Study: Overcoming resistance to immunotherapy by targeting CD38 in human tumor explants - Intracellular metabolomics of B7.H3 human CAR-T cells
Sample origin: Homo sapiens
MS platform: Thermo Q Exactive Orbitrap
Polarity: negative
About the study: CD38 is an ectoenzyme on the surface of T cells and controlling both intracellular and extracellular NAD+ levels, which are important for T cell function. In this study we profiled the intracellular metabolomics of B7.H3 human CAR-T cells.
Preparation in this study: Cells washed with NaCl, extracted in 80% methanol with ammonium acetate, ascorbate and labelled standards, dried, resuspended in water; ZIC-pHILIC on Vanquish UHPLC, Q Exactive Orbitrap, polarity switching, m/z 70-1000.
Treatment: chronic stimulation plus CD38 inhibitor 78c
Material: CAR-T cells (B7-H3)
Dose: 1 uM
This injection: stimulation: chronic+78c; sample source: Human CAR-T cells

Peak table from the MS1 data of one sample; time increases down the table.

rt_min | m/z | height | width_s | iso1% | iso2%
9.62 | 251.040 | 4.1e5 | 29 | - | -
9.62 | 257.077 | 3.4e5 | 15 | - | -
9.62 | 293.099 | 3.0e5 | 27 | - | -
9.62 | 225.099 | 2.6e5 | 12 | - | -
9.62 | 185.056 | 2.2e5 | 27 | - | -
9.64 | 133.014 | 1.1e6 | 49 | - | -
9.64 | 275.088 | 7.9e5 | 23 | 12 | -
9.64 | 229.046 | 3.1e5 | 13 | - | -
9.64 | 301.067 | 2.5e5 | 13 | - | -
9.64 | 298.913 | 2.3e5 | 13 | - | -
9.66 | 257.030 | 4.6e5 | 16 | 11 | -
9.66 | 236.988 | 3.1e5 | 22 | - | -
9.66 | 336.898 | 2.5e5 | 21 | - | -
9.66 | 162.960 | 2.4e5 | 15 | - | -
9.66 | 291.072 | 2.0e5 | 15 | - | -
9.66 | 228.931 | 1.9e5 | 13 | - | -
9.66 | 350.040 | 1.8e5 | 9 | - | -
9.68 | 153.019 | 6.0e5 | 15 | - | -
9.68 | 276.931 | 2.5e5 | 19 | - | -
9.68 | 152.980 | 2.3e5 | 13 | - | -
9.68 | 152.534 | 2.0e5 | 12 | - | -
9.70 | 171.030 | 9.3e5 | 13 | 9 | -
9.70 | 328.058 | 5.3e5 | 12 | - | -
9.70 | 332.976 | 2.3e5 | 15 | - | -
9.70 | 134.047 | 1.7e5 | 14 | - | -
9.70 | 467.068 | 1.7e5 | 9 | - | -
9.72 | 201.040 | 6.9e5 | 29 | 9 | -
9.72 | 427.036 | 2.0e5 | 27 | - | -
9.72 | 197.056 | 1.8e5 | 16 | - | -
9.74 | 219.051 | 1.2e6 | 14 | 10 | -
9.74 | 74.025 | 1.1e6 | 14 | - | -
9.74 | 236.030 | 5.4e5 | 10 | - | -
9.74 | 141.019 | 2.9e5 | 25 | - | -
9.74 | 77.028 | 2.8e5 | 13 | - | -
9.74 | 272.088 | 2.2e5 | 16 | - | -
9.75 | 104.035 | 1.3e6 | 12 | - | -
9.75 | 203.019 | 7.9e5 | 16 | - | -
9.75 | 108.042 | 7.6e5 | 12 | - | -
9.75 | 215.019 | 4.7e5 | 27 | - | -
9.75 | 442.962 | 3.6e5 | 10 | 25 | -
9.75 | 318.022 | 2.4e5 | 9 | - | -
9.77 | 343.031 | 8.9e5 | 17 | 23 | -
9.77 | 130.022 | 5.0e5 | 23 | 15 | -
9.77 | 344.976 | 3.2e5 | 14 | - | -
9.77 | 314.965 | 2.9e5 | 23 | - | -
9.77 | 365.053 | 2.7e5 | 16 | - | -
9.77 | 185.009 | 2.3e5 | 30 | - | -
9.79 | 320.062 | 4.7e5 | 35 | - | -
9.79 | 266.998 | 2.6e5 | 13 | - | -
9.79 | 349.077 | 2.4e5 | 25 | - | -
9.79 | 232.046 | 2.0e5 | 30 | - | -
9.79 | 248.077 | 1.7e5 | 38 | - | -
9.81 | 247.045 | 1.2e6 | 26 | 11 | -
9.81 | 146.039 | 6.0e5 | 3 | - | -
9.81 | 110.985 | 5.8e5 | 9 | - | -
9.81 | 391.088 | 5.5e5 | 22 | - | -
9.81 | 383.083 | 4.7e5 | 9 | - | -
9.81 | 205.035 | 2.6e5 | 14 | - | -
9.81 | 255.062 | 2.5e5 | 28 | - | -
9.81 | 249.061 | 2.2e5 | 14 | - | -
9.81 | 351.037 | 2.2e5 | 20 | - | -
9.81 | 212.056 | 2.2e5 | 29 | - | -
9.81 | 395.064 | 2.1e5 | 14 | - | -
9.81 | 276.072 | 1.8e5 | 35 | - | -
9.83 | 305.051 | 6.4e5 | 49 | - | -
9.83 | 333.046 | 4.4e5 | 17 | - | -
9.83 | 405.067 | 3.4e5 | 14 | - | -
9.83 | 360.055 | 2.4e5 | 14 | - | -
9.83 | 377.072 | 2.4e5 | 22 | - | -
9.83 | 362.109 | 2.3e5 | 21 | - | -
9.83 | 146.092 | 2.0e5 | 9 | - | -
9.83 | 407.083 | 1.8e5 | 39 | - | -
9.83 | 397.114 | 1.8e5 | 8 | - | -
9.85 | 409.099 | 8.9e5 | 17 | 20 | -
9.85 | 337.062 | 8.4e5 | 10 | - | -
9.85 | 134.049 | 6.0e5 | 12 | - | -
9.85 | 78.959 | 6.0e5 | 13 | - | -
9.85 | 107.066 | 5.5e5 | 10 | - | -
9.85 | 321.046 | 5.2e5 | 19 | - | -
9.85 | 147.043 | 4.2e5 | 9 | - | -
9.85 | 159.030 | 3.3e5 | 17 | - | -
9.85 | 151.056 | 3.0e5 | 10 | - | -
9.85 | 231.014 | 2.8e5 | 16 | - | -
9.85 | 292.067 | 2.5e5 | 14 | - | -
9.85 | 353.036 | 2.4e5 | 15 | - | -
9.85 | 520.128 | 2.0e5 | 9 | - | -
9.85 | 262.056 | 1.9e5 | 15 | - | -
9.85 | 232.082 | 1.9e5 | 9 | - | -
9.87 | 130.051 | 1.1e6 | 12 | - | -
9.87 | 290.051 | 7.7e5 | 10 | - | -
9.87 | 329.112 | 6.3e5 | 9 | - | -
9.87 | 351.094 | 5.4e5 | 12 | - | -
9.87 | 154.027 | 4.1e5 | 12 | - | -
9.87 | 122.985 | 3.9e5 | 13 | - | -
9.87 | 321.095 | 3.8e5 | 9 | - | -
9.87 | 159.041 | 3.7e5 | 28 | - | -
9.87 | 359.044 | 3.3e5 | 12 | - | -
9.87 | 320.011 | 3.2e5 | 15 | - | -
9.87 | 219.175 | 3.1e5 | 472 | - | -
9.87 | 181.062 | 2.7e5 | 21 | - | -
9.87 | 331.055 | 2.5e5 | 8 | - | -
9.87 | 228.051 | 2.4e5 | 13 | - | -
9.87 | 282.993 | 2.1e5 | 41 | - | -
9.87 | 156.030 | 2.0e5 | 15 | - | -
9.87 | 343.076 | 2.0e5 | 9 | - | -
9.87 | 123.056 | 1.8e5 | 20 | - | -
9.87 | 498.147 | 1.8e5 | 7 | - | -
9.89 | 184.001 | 3.7e5 | 14 | - | -
9.89 | 250.019 | 3.0e5 | 12 | - | -
9.89 | 187.025 | 2.6e5 | 46 | - | -
9.89 | 230.078 | 2.5e5 | 12 | - | -
9.89 | 151.051 | 2.0e5 | 25 | - | -
9.89 | 230.067 | 1.9e5 | 38 | - | -
9.89 | 186.025 | 1.8e5 | 12 | - | -
9.91 | 131.082 | 3.1e5 | 9 | - | -
9.91 | 208.020 | 3.0e5 | 16 | - | -
9.91 | 216.051 | 2.6e5 | 17 | - | -
9.91 | 218.067 | 2.0e5 | 14 | - | -
9.91 | 174.088 | 1.9e5 | 9 | - | -
9.93 | 275.040 | 1.1e6 | 32 | - | -
9.93 | 327.047 | 8.3e5 | 16 | 17 | -
9.93 | 265.056 | 3.6e5 | 21 | - | -
9.93 | 267.072 | 1.7e5 | 13 | - | -
9.95 | 189.040 | 5.2e5 | 13 | - | -
9.95 | 271.057 | 2.6e5 | 14 | - | -
9.95 | 225.051 | 2.0e5 | 16 | - | -
9.97 | 301.065 | 5.1e5 | 8 | - | -
9.97 | 162.041 | 2.9e5 | 31 | - | -
9.97 | 300.049 | 2.7e5 | 13 | - | -
9.97 | 273.072 | 2.2e5 | 24 | - | -
9.99 | 144.006 | 4.0e5 | 58 | - | -
9.99 | 293.051 | 2.3e5 | 41 | - | -
9.99 | 274.056 | 2.2e5 | 35 | - | -
10.01 | 558.065 | 4.5e5 | 13 | 18 | -
10.01 | 334.125 | 2.9e5 | 9 | - | -
10.01 | 480.183 | 2.5e5 | 13 | - | -
10.01 | 136.037 | 2.5e5 | 9 | - | -
10.02 | 154.012 | 9.6e5 | 10 | - | -
10.02 | 287.049 | 6.1e5 | 8 | - | -
10.04 | 88.040 | 6.1e5 | 12 | - | -
10.04 | 292.060 | 3.4e5 | 8 | - | -
10.04 | 159.022 | 2.8e5 | 10 | - | -
10.04 | 459.007 | 2.7e5 | 20 | - | -
10.04 | 326.026 | 2.3e5 | 8 | - | -
10.04 | 342.960 | 2.2e5 | 28 | - | -
10.04 | 194.004 | 1.9e5 | 8 | - | -
10.04 | 213.001 | 1.7e5 | 10 | - | -
10.06 | 212.020 | 3.2e5 | 12 | - | -
10.06 | 335.062 | 2.3e5 | 21 | - | -
10.06 | 304.044 | 2.3e5 | 7 | - | -
10.06 | 240.051 | 2.1e5 | 43 | - | -
10.06 | 92.047 | 1.8e5 | 10 | - | -
10.08 | 343.020 | 4.2e5 | 7 | - | -
10.08 | 193.061 | 1.9e5 | 12 | - | -
10.10 | 248.983 | 7.0e5 | 10 | - | -
10.10 | 326.961 | 5.2e5 | 12 | - | -
10.10 | 192.988 | 5.1e5 | 10 | - | -
10.10 | 103.999 | 3.9e5 | 55 | - | -
10.10 | 102.019 | 3.7e5 | 23 | - | -
10.10 | 229.011 | 3.5e5 | 10 | - | -
10.10 | 381.030 | 3.0e5 | 24 | - | -
10.10 | 212.962 | 2.6e5 | 12 | - | -
10.10 | 118.051 | 2.4e5 | 13 | - | -
10.10 | 221.030 | 1.7e5 | 20 | - | -
10.12 | 259.057 | 1.0e6 | 9 | 11 | -
10.12 | 288.949 | 4.5e5 | 23 | - | -
10.12 | 336.070 | 4.3e5 | 8 | - | -
10.12 | 358.052 | 4.3e5 | 9 | - | -
10.12 | 194.906 | 3.1e5 | 22 | - | -
10.12 | 317.028 | 2.1e5 | 9 | - | -
10.12 | 271.104 | 2.0e5 | 14 | - | -
10.12 | 448.004 | 1.8e5 | 13 | - | -
10.12 | 283.067 | 1.8e5 | 20 | - | -
10.12 | 380.034 | 1.7e5 | 12 | - | -
10.12 | 365.002 | 1.7e5 | 9 | - | -
10.14 | 247.093 | 7.7e5 | 15 | 9 | -
10.14 | 364.985 | 4.8e5 | 28 | - | -
10.14 | 243.025 | 4.1e5 | 15 | - | -
10.14 | 199.025 | 3.8e5 | 23 | - | -
10.14 | 210.972 | 2.4e5 | 38 | - | -
10.14 | 274.980 | 2.1e5 | 10 | - | -
10.14 | 346.056 | 2.1e5 | 19 | - | -
10.14 | 344.055 | 2.0e5 | 12 | - | -
10.16 | 76.970 | 1.4e6 | 46 | - | -
10.16 | 256.046 | 6.0e5 | 13 | - | -
10.16 | 442.962 | 4.2e5 | 28 | - | -
10.16 | 291.083 | 3.7e5 | 14 | - | -
10.16 | 289.020 | 2.7e5 | 13 | - | -
10.16 | 291.035 | 2.5e5 | 27 | - | -
10.16 | 423.985 | 2.1e5 | 13 | - | -
10.16 | 181.014 | 1.9e5 | 31 | - | -
10.16 | 125.900 | 1.7e5 | 23 | - | -
10.18 | 154.947 | 8.6e5 | 99 | - | -
10.18 | 127.999 | 6.7e5 | 52 | - | -
10.18 | 428.026 | 6.2e5 | 12 | 11 | -
10.18 | 338.021 | 4.3e5 | 12 | - | -
10.18 | 302.051 | 4.3e5 | 37 | 18 | -
10.20 | 487.100 | 1.3e6 | 12 | 18 | -
10.20 | 346.007 | 1.3e6 | 15 | 14 | 7
10.20 | 273.038 | 6.0e5 | 10 | - | -
10.20 | 345.011 | 3.9e5 | 15 | - | -
10.20 | 226.030 | 2.3e5 | 15 | - | -
10.20 | 164.062 | 1.7e5 | 16 | - | -
10.22 | 277.943 | 7.8e5 | 15 | - | -
10.22 | 279.083 | 2.8e5 | 12 | - | -
10.24 | 218.030 | 1.1e6 | 57 | - | -
10.24 | 267.033 | 4.4e5 | 15 | - | -
10.24 | 284.974 | 2.2e5 | 16 | - | -
10.24 | 329.120 | 1.9e5 | 12 | - | -
10.26 | 351.102 | 1.4e6 | 12 | 13 | -
10.26 | 389.985 | 4.6e5 | 64 | - | -
10.26 | 323.028 | 3.6e5 | 13 | - | -
10.26 | 373.084 | 3.4e5 | 9 | - | -
10.26 | 98.025 | 2.7e5 | 73 | - | -
10.26 | 190.053 | 2.6e5 | 16 | - | -
10.26 | 202.012 | 2.5e5 | 14 | - | -
10.26 | 227.019 | 1.9e5 | 13 | - | -
10.28 | 607.077 | 8.8e5 | 15 | 29 | -
10.28 | 85.029 | 7.9e5 | 10 | - | -
10.28 | 301.067 | 7.6e5 | 14 | 14 | -
10.28 | 363.073 | 5.7e5 | 19 | - | -
10.28 | 371.047 | 3.0e5 | 43 | - | -
10.28 | 263.040 | 2.2e5 | 21 | - | -
10.30 | 382.080 | 9.2e5 | 13 | 15 | -
10.30 | 302.533 | 7.6e5 | 14 | 32 | -
10.30 | 202.035 | 4.0e5 | 10 | - | -
10.30 | 628.058 | 3.3e5 | 13 | 27 | -
10.32 | 378.065 | 5.5e5 | 10 | 20 | -
10.32 | 396.076 | 2.6e5 | 9 | - | -
10.33 | 219.051 | 6.8e5 | 10 | 10 | -
10.33 | 196.025 | 5.9e5 | 13 | 11 | -
10.33 | 316.065 | 4.8e5 | 10 | - | -
10.33 | 613.142 | 4.0e5 | 13 | 22 | -
10.33 | 339.057 | 3.7e5 | 13 | - | -
10.33 | 381.083 | 2.6e5 | 12 | - | -
10.33 | 355.052 | 2.6e5 | 30 | - | -
10.33 | 124.040 | 1.7e5 | 13 | - | -
10.35 | 228.051 | 5.2e5 | 13 | - | -
10.35 | 318.094 | 2.5e5 | 12 | - | -
10.35 | 340.026 | 2.5e5 | 9 | - | -
10.37 | 168.990 | 1.9e5 | 10 | - | -
10.39 | 361.017 | 4.0e5 | 10 | - | -
10.39 | 191.010 | 3.2e5 | 9 | - | -
10.39 | 246.109 | 3.0e5 | 21 | - | -
10.39 | 373.971 | 2.4e5 | 57 | - | -
10.39 | 192.973 | 2.3e5 | 27 | - | -
10.39 | 446.074 | 2.0e5 | 9 | - | -
10.39 | 258.038 | 1.7e5 | 10 | - | -
10.41 | 343.041 | 2.3e5 | 19 | - | -
10.41 | 231.051 | 1.8e5 | 32 | - | -
10.41 | 467.962 | 1.8e5 | 31 | - | -
10.43 | 147.034 | 2.8e5 | 24 | - | -
10.43 | 362.041 | 2.5e5 | 19 | - | -
10.47 | 299.038 | 2.7e5 | 15 | - | -
10.47 | 151.051 | 2.4e5 | 20 | - | -
10.47 | 208.046 | 2.2e5 | 16 | - | -
10.47 | 301.018 | 2.2e5 | 21 | - | -
10.49 | 336.105 | 1.0e6 | 28 | - | -
10.49 | 293.997 | 5.8e5 | 27 | - | -
10.49 | 443.014 | 5.0e5 | 15 | - | -
10.49 | 191.010 | 4.8e5 | 19 | - | -
10.49 | 173.026 | 2.3e5 | 19 | - | -
10.51 | 245.030 | 1.4e6 | 15 | 11 | -
10.51 | 487.020 | 1.2e6 | 17 | 18 | 8
10.51 | 343.028 | 8.2e5 | 21 | 17 | 10
10.51 | 130.998 | 6.2e5 | 29 | - | -
10.51 | 281.028 | 5.6e5 | 20 | - | -
10.51 | 365.053 | 4.0e5 | 21 | - | -
10.51 | 251.017 | 3.7e5 | 21 | - | -
10.51 | 371.974 | 3.7e5 | 79 | - | -
10.51 | 637.049 | 3.4e5 | 12 | - | -
10.51 | 439.013 | 2.0e5 | 17 | - | -
10.51 | 263.017 | 1.9e5 | 19 | - | -
10.51 | 181.062 | 1.7e5 | 14 | - | -
10.53 | 405.029 | 1.1e6 | 21 | - | -
10.53 | 71.014 | 1.0e6 | 23 | 6 | -
10.53 | 441.049 | 8.5e5 | 16 | 15 | -
10.53 | 505.030 | 6.2e5 | 17 | 27 | -
10.53 | 347.042 | 5.4e5 | 19 | - | -
10.53 | 116.983 | 4.7e5 | 34 | - | -
10.53 | 502.980 | 3.4e5 | 14 | - | -
10.53 | 304.989 | 3.1e5 | 17 | - | -
10.53 | 619.039 | 2.7e5 | 14 | - | -
10.53 | 520.990 | 2.0e5 | 14 | - | -
10.53 | 364.041 | 1.6e5 | 17 | - | -
10.55 | 217.016 | 1.3e6 | 17 | 8 | -
10.55 | 83.014 | 1.1e6 | 20 | - | -
10.55 | 424.042 | 8.2e5 | 13 | - | -
10.55 | 361.039 | 5.9e5 | 20 | - | -
10.55 | 216.019 | 4.1e5 | 16 | - | -
10.55 | 146.975 | 3.4e5 | 23 | - | -
10.55 | 306.968 | 2.9e5 | 19 | - | -
10.55 | 147.025 | 2.8e5 | 13 | - | -
10.55 | 250.986 | 2.8e5 | 24 | - | -
10.55 | 319.047 | 2.7e5 | 16 | - | -
10.55 | 486.024 | 2.6e5 | 20 | - | -
10.55 | 188.986 | 2.0e5 | 35 | - | -
10.55 | 504.034 | 1.9e5 | 13 | - | -
10.55 | 293.012 | 1.8e5 | 20 | - | -
10.57 | 406.031 | 1.3e6 | 10 | - | -
10.57 | 75.009 | 1.3e6 | 13 | - | -
10.57 | 425.003 | 8.8e5 | 16 | - | -
10.57 | 73.029 | 8.5e5 | 19 | - | -
10.57 | 379.032 | 7.8e5 | 19 | 15 | -
10.57 | 213.001 | 5.2e5 | 20 | - | -
10.57 | 191.027 | 4.1e5 | 20 | - | -
10.57 | 381.048 | 3.8e5 | 20 | - | -
10.57 | 251.003 | 3.1e5 | 24 | - | -
10.57 | 366.989 | 2.2e5 | 19 | - | -
10.57 | 168.954 | 2.1e5 | 23 | - | -
10.57 | 417.050 | 1.8e5 | 16 | - | -
10.57 | 241.965 | 1.8e5 | 114 | - | -
10.59 | 76.970 | 1.3e6 | 24 | - | -
10.59 | 397.043 | 4.8e5 | 16 | 17 | 55
10.59 | 335.042 | 2.1e5 | 35 | - | -
10.59 | 423.023 | 1.9e5 | 10 | - | -
10.60 | 239.016 | 1.2e6 | 12 | 7 | 9
10.60 | 265.056 | 3.6e5 | 15 | - | -
10.60 | 228.996 | 2.6e5 | 8 | - | -
10.60 | 378.036 | 2.2e5 | 14 | - | -
10.60 | 204.999 | 2.2e5 | 38 | - | -
10.60 | 229.083 | 2.0e5 | 16 | - | -
10.62 | 391.982 | 2.4e5 | 76 | - | -
10.62 | 154.998 | 1.9e5 | 26 | - | -
10.62 | 269.013 | 1.8e5 | 13 | - | -
10.66 | 242.030 | 5.7e5 | 19 | - | -
10.66 | 223.024 | 3.1e5 | 15 | - | -
10.66 | 252.994 | 1.7e5 | 24 | - | -
10.68 | 468.958 | 5.7e5 | 47 | - | -
10.68 | 285.025 | 3.2e5 | 13 | - | -
10.70 | 546.935 | 2.1e5 | 18 | 32 | -
10.70 | 162.960 | 1.7e5 | 33 | - | -
10.72 | 312.093 | 2.5e5 | 12 | - | -
10.72 | 241.035 | 1.7e5 | 15 | - | -
10.74 | 245.971 | 7.4e5 | 14 | - | -
10.74 | 371.026 | 6.3e5 | 12 | - | -
10.74 | 442.962 | 3.7e5 | 11 | - | -
10.74 | 450.948 | 3.7e5 | 28 | - | -
10.74 | 322.044 | 3.1e5 | 9 | - | -
10.74 | 194.997 | 2.8e5 | 12 | - | -
10.74 | 364.985 | 2.6e5 | 13 | - | -
10.74 | 300.036 | 1.8e5 | 19 | - | -
10.74 | 284.974 | 1.8e5 | 14 | - | -
10.76 | 302.051 | 7.8e5 | 12 | 13 | -
10.76 | 258.061 | 7.1e5 | 9 | 11 | -
10.76 | 170.009 | 3.8e5 | 12 | - | -
10.76 | 110.025 | 3.7e5 | 56 | - | -
10.76 | 167.002 | 3.3e5 | 13 | - | -
10.76 | 182.046 | 3.0e5 | 12 | - | -
10.76 | 362.036 | 2.4e5 | 9 | - | -
10.76 | 198.040 | 2.0e5 | 15 | - | -
10.78 | 226.035 | 4.4e5 | 11 | - | -
10.78 | 249.025 | 2.6e5 | 28 | - | -
10.78 | 194.007 | 2.5e5 | 9 | - | -
10.78 | 376.021 | 2.2e5 | 14 | - | -
10.80 | 86.025 | 1.0e6 | 13 | - | -
10.80 | 127.003 | 8.6e5 | 22 | - | -
10.80 | 178.051 | 4.0e5 | 20 | - | -
10.80 | 205.035 | 2.7e5 | 19 | - | -
10.80 | 222.040 | 2.0e5 | 22 | - | -
10.80 | 238.035 | 1.7e5 | 12 | - | -
10.80 | 136.040 | 1.7e5 | 22 | - | -
10.82 | 217.035 | 1.0e6 | 14 | - | -
10.82 | 377.017 | 8.7e5 | 13 | 14 | -
10.82 | 170.046 | 7.3e5 | 14 | - | -
10.82 | 126.019 | 3.8e5 | 14 | - | -
10.82 | 160.025 | 3.3e5 | 16 | - | -
10.82 | 369.031 | 2.7e5 | 14 | - | -
10.82 | 221.030 | 2.6e5 | 19 | - | -
10.82 | 288.996 | 2.1e5 | 15 | - | -
10.82 | 114.019 | 1.9e5 | 20 | - | -
10.84 | 395.027 | 6.4e5 | 14 | 17 | -
10.84 | 236.041 | 5.9e5 | 11 | - | -
10.84 | 142.014 | 5.4e5 | 12 | - | -
10.84 | 175.025 | 4.1e5 | 25 | - | -
10.84 | 261.025 | 2.5e5 | 22 | - | -
10.84 | 394.031 | 1.8e5 | 12 | - | -
10.84 | 409.099 | 1.8e5 | 40 | - | -
10.84 | 361.018 | 1.7e5 | 9 | - | -
10.86 | 206.030 | 1.0e6 | 11 | - | -
10.86 | 259.022 | 6.8e5 | 19 | - | -
10.86 | 351.037 | 3.5e5 | 11 | - | -
10.86 | 216.928 | 2.7e5 | 13 | - | -
10.86 | 333.027 | 2.5e5 | 11 | - | -
10.86 | 330.952 | 1.8e5 | 19 | - | -
10.86 | 204.015 | 1.8e5 | 11 | - | -
10.88 | 299.015 | 5.2e5 | 12 | - | -
10.88 | 168.991 | 4.7e5 | 9 | - | -
10.88 | 234.913 | 4.0e5 | 15 | - | -
10.88 | 407.083 | 3.2e5 | 18 | - | -
10.88 | 436.932 | 2.9e5 | 14 | - | -
10.88 | 182.997 | 2.5e5 | 11 | - | -
10.88 | 170.997 | 2.3e5 | 25 | - | -
10.88 | 316.937 | 2.2e5 | 13 | - | -
10.88 | 208.993 | 2.1e5 | 15 | - | -
10.88 | 241.030 | 1.9e5 | 11 | - | -
10.88 | 293.068 | 1.7e5 | 9 | - | -
10.90 | 291.083 | 1.2e6 | 12 | 10 | -
10.90 | 283.029 | 1.1e6 | 12 | 7 | -
10.90 | 358.955 | 1.1e6 | 14 | 11 | -
